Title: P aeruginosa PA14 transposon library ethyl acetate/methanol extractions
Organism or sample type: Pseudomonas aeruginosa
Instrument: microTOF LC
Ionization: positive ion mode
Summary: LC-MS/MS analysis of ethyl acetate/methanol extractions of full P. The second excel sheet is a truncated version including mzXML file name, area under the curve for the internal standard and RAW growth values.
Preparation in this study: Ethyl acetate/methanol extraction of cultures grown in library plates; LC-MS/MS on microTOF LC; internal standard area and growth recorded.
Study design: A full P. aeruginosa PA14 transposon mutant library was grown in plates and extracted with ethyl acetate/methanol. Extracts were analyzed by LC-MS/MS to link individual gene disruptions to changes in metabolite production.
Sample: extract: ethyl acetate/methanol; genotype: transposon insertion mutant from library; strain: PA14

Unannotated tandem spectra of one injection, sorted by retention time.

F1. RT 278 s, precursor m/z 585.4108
298.2145 : 100
288.1975 : 73
299.2198 : 29
296.2004 : 19
300.2031 : 14
270.1931 : 10
297.2083 : 9
289.1973 : 8
159.0687 : 7
185.0681 : 6
490.1715 : 6
387.1540 : 6
389.1004 : 6
312.2057 : 5
217.1403 : 5
286.1809 : 5
314.2137 : 4
289.0093 : 4
162.0556 : 4
302.2071 : 4

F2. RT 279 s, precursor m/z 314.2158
314.2122 : 100
159.0672 : 68
172.0756 : 43
184.0748 : 22
162.0559 : 18
160.0728 : 16
175.0624 : 14
158.0596 : 13
198.0893 : 11
188.0698 : 10
196.0730 : 9
185.0821 : 8
199.0991 : 8
212.1063 : 8
296.2028 : 8
173.0798 : 7
210.0945 : 7
216.1047 : 6
176.0690 : 6
146.0651 : 5
186.0882 : 5
130.0653 : 4
183.0675 : 4
224.1100 : 4
230.1171 : 4
197.0775 : 3
174.0546 : 3
202.0883 : 3
200.1002 : 3
214.1192 : 3
312.2094 : 3
144.0401 : 3
226.1208 : 3
120.0413 : 2
163.0550 : 2
225.1131 : 2

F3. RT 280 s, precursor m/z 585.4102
298.2145 : 100
288.1956 : 63
299.2218 : 32
272.2084 : 15
270.1825 : 14
289.2017 : 13
315.2086 : 13
314.2116 : 12
296.1990 : 10
334.0527 : 10
273.1978 : 9
345.6739 : 9
302.9608 : 8
155.0890 : 8
262.1340 : 8
174.0765 : 7
172.0804 : 7
567.1200 : 7
221.0366 : 6
269.2508 : 6
372.1514 : 6
206.9679 : 6
301.1994 : 6
328.1838 : 6
300.2041 : 6
325.1769 : 6
129.0649 : 5
313.1862 : 5
494.0880 : 5
537.5664 : 5
286.2063 : 5
484.2761 : 5

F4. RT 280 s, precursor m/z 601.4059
288.1984 : 100
314.2081 : 73
315.2088 : 17
312.1906 : 11
316.2052 : 11
313.2006 : 11
162.0610 : 10
185.0854 : 10
263.0739 : 10
310.1815 : 10
146.0256 : 9
396.4268 : 8
289.2015 : 8
330.1961 : 8
341.1617 : 7
558.1393 : 7
184.0635 : 7
500.1850 : 7
298.0769 : 7
317.1353 : 6
159.0637 : 6
284.1894 : 6
202.0911 : 6
394.1331 : 6
416.2381 : 5
198.0789 : 5
243.1213 : 5
290.2169 : 5
296.2090 : 5
366.1506 : 5
409.1938 : 5
540.2595 : 5
315.8285 : 4

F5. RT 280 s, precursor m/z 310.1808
184.0762 : 100
185.0841 : 33
159.0693 : 26
172.0759 : 24
210.0857 : 19
156.0828 : 13
173.0772 : 13
174.0570 : 12
238.1266 : 12
186.0849 : 12
144.0487 : 12
198.0894 : 11
183.0684 : 10
294.1747 : 9
196.0769 : 9
211.1359 : 8
224.1098 : 8
188.0684 : 8
200.1057 : 8
162.0597 : 7
266.1534 : 7
189.0958 : 7
167.0676 : 7
270.1511 : 6
129.0721 : 6
213.0829 : 6
280.1848 : 6
175.0618 : 6
177.0493 : 6
222.0802 : 6
206.0794 : 5
208.0789 : 5
193.0960 : 5
197.0755 : 5
212.1035 : 5
248.1160 : 5

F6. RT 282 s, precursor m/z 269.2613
184.0757 : 100
185.0815 : 90
172.0745 : 48
159.0674 : 47
168.0788 : 24
186.0844 : 16
198.0926 : 10
160.0736 : 10
158.0537 : 7
173.0851 : 7
212.0142 : 7
153.0872 : 5
107.0390 : 5
245.1031 : 4
199.1029 : 4
187.0852 : 4
200.0706 : 4
185.9883 : 4
202.0911 : 4
236.0867 : 4
214.1134 : 3
175.0534 : 3
172.0087 : 2

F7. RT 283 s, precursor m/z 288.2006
288.1966 : 100
175.0634 : 35
188.0697 : 9
159.0680 : 9
286.1838 : 7
176.0669 : 5
186.0620 : 5
147.0666 : 4
146.0599 : 4
189.0767 : 3
172.0745 : 3
160.0726 : 2
162.0541 : 2
202.0843 : 2
174.0581 : 1
187.0663 : 1
148.0721 : 1
158.0603 : 1
130.0636 : 1
198.0927 : 1
184.0734 : 1
190.0782 : 1
200.1005 : 1
177.0691 : 1
214.1178 : 1
219.1719 : 1
185.0798 : 1
173.0774 : 1

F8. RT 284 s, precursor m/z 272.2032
272.2011 : 100
270.1852 : 30
159.0688 : 26
184.0739 : 21
185.0821 : 20
172.0756 : 14
186.0865 : 7
160.0725 : 6
175.0644 : 5
158.0612 : 3
168.0798 : 3
173.0866 : 3
200.0950 : 3
198.0914 : 3
174.0823 : 3
188.0749 : 2
147.0749 : 2
92.0608 : 2
162.0567 : 2
258.1040 : 2
187.0960 : 2
176.0698 : 1
183.0703 : 1
107.9509 : 1
182.1056 : 1
194.1069 : 1
192.8568 : 1
156.0429 : 1
190.2368 : 1
202.0456 : 1
146.0563 : 1
169.0837 : 1
130.0587 : 1
161.0589 : 1
214.1123 : 1

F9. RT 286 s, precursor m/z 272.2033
159.0672 : 100
270.1848 : 69
184.0759 : 54
172.0747 : 39
185.0829 : 20
186.0823 : 17
173.0856 : 16
160.0664 : 14
175.0659 : 10
158.0607 : 5
198.0892 : 5
130.0673 : 5
212.0606 : 5
229.1360 : 4
188.0716 : 4
117.0554 : 4
149.0604 : 4
201.8645 : 4
176.0668 : 4
187.0892 : 4
169.0755 : 4
168.0783 : 3
175.1545 : 3
200.0574 : 3
212.1441 : 3
162.0473 : 3
177.0492 : 3
147.0860 : 3
196.1102 : 3
253.1513 : 3
183.9464 : 2

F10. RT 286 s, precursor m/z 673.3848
315.1036 : 100
673.3766 : 92
381.2628 : 58
527.3247 : 31
382.2614 : 30
211.1265 : 20
316.1068 : 18
219.0132 : 13
288.1898 : 13
201.0865 : 13
336.0711 : 13
175.0112 : 12
461.1341 : 12
300.1493 : 10
295.1463 : 10
85.0273 : 10
301.9963 : 10
357.1684 : 9
146.9976 : 8
275.1714 : 8
531.1421 : 8
570.0532 : 8
650.4724 : 8
379.1483 : 8
529.3140 : 8
339.2100 : 7
381.4059 : 7
504.2845 : 7
383.2696 : 7
503.2444 : 5

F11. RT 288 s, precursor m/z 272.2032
272.1992 : 100
159.0662 : 40
270.1852 : 23
184.0750 : 22
172.0756 : 18
185.0792 : 10
186.0910 : 10
173.0833 : 6
168.0806 : 4
188.0667 : 4
175.0645 : 4
146.0640 : 4
156.0826 : 4
197.1022 : 3
84.0895 : 2
183.0702 : 2
105.0306 : 2
158.0598 : 2
101.0775 : 2
130.0617 : 2
140.0418 : 2
143.0751 : 2
214.1261 : 2
176.0582 : 2
160.0768 : 2
198.0878 : 2
202.0831 : 2
187.1112 : 2
242.1580 : 2
159.1660 : 1

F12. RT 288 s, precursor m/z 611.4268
298.2148 : 100
314.2123 : 84
299.2164 : 44
315.2124 : 18
296.1963 : 11
312.1923 : 9
300.2316 : 8
160.0764 : 7
144.0450 : 6
302.2066 : 6
198.0878 : 5
210.0972 : 5
174.0511 : 5
326.2349 : 5
357.1320 : 5
315.9443 : 4
275.2136 : 4
196.0744 : 4
133.0928 : 4
